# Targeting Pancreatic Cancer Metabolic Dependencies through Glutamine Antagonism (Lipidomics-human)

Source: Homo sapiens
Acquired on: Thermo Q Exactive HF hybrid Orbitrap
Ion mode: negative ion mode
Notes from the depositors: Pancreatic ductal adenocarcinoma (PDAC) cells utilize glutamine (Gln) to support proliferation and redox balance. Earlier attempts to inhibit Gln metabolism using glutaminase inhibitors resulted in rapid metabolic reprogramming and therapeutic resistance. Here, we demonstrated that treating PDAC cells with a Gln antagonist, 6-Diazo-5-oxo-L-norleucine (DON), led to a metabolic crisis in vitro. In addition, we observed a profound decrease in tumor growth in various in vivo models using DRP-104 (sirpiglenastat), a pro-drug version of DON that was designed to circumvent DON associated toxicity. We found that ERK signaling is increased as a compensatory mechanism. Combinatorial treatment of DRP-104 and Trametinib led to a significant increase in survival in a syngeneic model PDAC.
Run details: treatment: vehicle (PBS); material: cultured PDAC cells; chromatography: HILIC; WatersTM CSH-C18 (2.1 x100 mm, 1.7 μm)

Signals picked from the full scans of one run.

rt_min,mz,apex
8.69,222.9138,6.8e4
8.69,194.9554,3.8e4
8.69,150.9365,2.4e4
8.72,102.0546,2.6e4
8.74,118.9255,4.4e4
8.74,256.8894,2.3e4
8.74,152.9941,2.0e4
8.74,94.9912,1.8e4
8.76,114.9365,5.7e4
8.76,173.9564,4.8e4
8.76,162.9583,2.4e4
8.76,164.9389,2.1e4
8.78,262.9064,2.8e4
8.78,150.9374,2.0e4
8.78,121.5320,1.9e4
8.78,196.9343,1.9e4
8.81,94.9958,8.3e4
8.81,165.0183,3.9e4
8.83,76.9568,2.5e4
8.85,172.9156,2.5e4
8.85,77.7780,2.1e4
8.85,118.9321,2.0e4
8.88,94.9912,2.0e4
8.90,96.9760,1.0e5
8.90,116.0927,8.1e4
8.90,125.8986,2.8e4
8.92,112.0503,9.2e4
8.92,75.9934,1.9e4
8.92,121.5118,1.8e4
8.95,255.1315,9.6e4
8.95,116.9493,3.3e4
8.95,261.1454,2.9e4
8.95,121.4897,2.5e4
8.95,77.7781,2.2e4
8.97,107.9327,3.7e4
8.97,90.9543,3.5e4
8.97,195.9949,3.0e4
8.97,76.9565,2.5e4
8.97,77.7554,2.1e4
8.99,90.9862,2.8e4
